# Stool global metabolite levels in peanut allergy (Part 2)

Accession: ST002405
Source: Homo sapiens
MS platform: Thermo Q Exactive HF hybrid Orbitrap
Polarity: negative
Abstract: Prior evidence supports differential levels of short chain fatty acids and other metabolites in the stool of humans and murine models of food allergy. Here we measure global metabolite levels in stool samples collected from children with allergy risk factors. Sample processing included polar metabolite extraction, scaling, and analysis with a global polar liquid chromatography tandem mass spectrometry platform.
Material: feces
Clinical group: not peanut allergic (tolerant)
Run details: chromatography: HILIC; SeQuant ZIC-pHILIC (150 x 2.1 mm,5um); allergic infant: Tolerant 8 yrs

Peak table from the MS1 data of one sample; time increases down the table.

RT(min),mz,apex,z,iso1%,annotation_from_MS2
3.36,190.0918,4.5e5,-,-,
3.36,449.3273,4.0e5,1,32,
3.36,437.2906,3.2e5,-,-,
3.36,270.6852,2.8e5,-,-,
3.36,235.1625,2.7e5,2,42,
3.36,277.1556,2.5e5,-,-,
3.39,305.1872,2.1e7,1,12,
3.39,269.1759,3.0e6,-,-,
3.39,295.1560,1.6e6,2,35,
3.39,467.3012,1.3e6,-,-,
3.39,493.3173,1.0e6,1,38,
3.39,239.1288,9.0e5,1,10,
3.39,539.3587,7.4e5,-,-,
3.39,469.3170,7.2e5,-,-,
3.39,487.3429,6.2e5,-,-,
3.39,238.1083,6.1e5,-,-,
3.39,210.1258,6.1e5,-,-,
3.39,395.1974,5.9e5,-,-,
3.39,391.1471,4.1e5,-,-,
3.39,297.0783,3.8e5,-,-,
3.39,281.1759,2.9e5,2,45,
3.39,291.1891,2.7e5,-,-,
3.43,233.1470,7.2e6,2,20,
3.43,246.1549,4.8e6,2,30,
3.43,591.3189,5.2e5,1,29,
3.43,164.9776,5.1e5,-,-,
3.43,129.0913,4.9e5,-,-,
3.43,195.0772,4.6e5,-,-,
3.43,379.2125,3.9e5,-,-,
3.43,353.2334,3.1e5,-,-,
3.43,93.0337,2.5e5,-,-,
3.46,199.0761,1.2e7,1,9,
3.46,234.1547,4.3e6,2,25,
3.46,303.1714,1.6e6,-,-,
3.46,243.1711,7.2e5,-,-,
3.46,341.1180,2.8e5,-,-,
3.46,342.1109,2.8e5,-,-,
3.49,273.1247,4.3e6,1,8,
3.49,68.9944,1.8e6,-,-,
3.49,234.1094,5.4e5,-,-,
3.49,214.6093,3.9e5,-,-,
3.49,204.0911,3.8e5,-,-,
3.49,473.3271,3.6e5,1,42,
3.49,468.3047,3.4e5,-,-,
3.49,240.1545,3.0e5,-,-,
3.49,487.3068,2.6e5,-,-,
3.49,138.0551,2.6e5,-,-,
3.53,182.0453,3.1e7,1,4,
3.53,220.1390,2.0e7,2,14,
3.53,285.1132,4.1e6,1,11,
3.53,112.9630,3.9e6,-,-,
3.53,441.2858,2.9e6,1,28,
3.53,219.1310,2.7e6,2,20,
3.53,319.1663,2.6e6,1,16,C17H23N2O4-
3.53,232.1390,2.5e6,2,27,
3.53,198.1257,2.3e6,2,20,
3.53,405.2646,1.7e6,1,32,
3.53,343.2125,1.3e6,-,-,
3.53,345.2279,1.3e6,1,17,
3.53,242.1520,1.3e6,2,27,
3.53,197.1180,1.2e6,2,22,
3.53,256.1680,1.1e6,2,40,
3.53,199.1335,1.1e6,-,-,
3.53,206.1229,1.0e6,-,-,
3.53,163.1044,1.0e6,2,27,
3.53,327.2177,9.8e5,-,-,
3.53,304.1606,9.4e5,2,22,
3.53,259.1625,8.8e5,2,28,
3.53,184.1100,8.6e5,-,-,
3.53,269.6775,8.6e5,-,-,
3.53,176.1126,7.9e5,2,14,
3.53,218.1231,7.5e5,-,-,
3.53,253.1444,7.0e5,-,-,
3.53,204.1255,6.4e5,-,-,
3.53,221.1468,6.3e5,-,-,
3.53,397.2591,6.1e5,-,-,
3.53,249.0799,5.3e5,-,-,
3.53,337.1769,5.1e5,-,-,
3.53,229.1440,4.5e5,-,-,
3.53,465.3222,4.2e5,1,24,
3.53,208.1284,3.8e5,-,-,
3.53,195.0858,3.7e5,-,-,
3.53,263.1572,3.7e5,-,-,
3.53,413.2543,3.6e5,-,-,
3.53,240.1370,3.6e5,2,44,
3.53,395.2435,3.4e5,-,-,
3.53,609.3294,3.3e5,-,-,
3.53,226.1202,3.2e5,-,-,
3.53,267.1238,3.2e5,-,-,
3.53,227.1471,3.1e5,-,-,
3.53,112.7001,3.0e5,-,-,
3.53,481.3172,2.9e5,-,-,
3.53,277.1732,2.9e5,2,58,
3.53,205.1337,2.7e5,-,-,
3.53,204.1073,2.7e5,-,-,
3.53,513.3434,2.7e5,-,-,
3.53,113.2700,2.6e5,-,-,
3.53,221.1012,2.6e5,-,-,
3.53,196.1099,2.6e5,-,-,
3.53,399.2751,2.5e5,-,-,
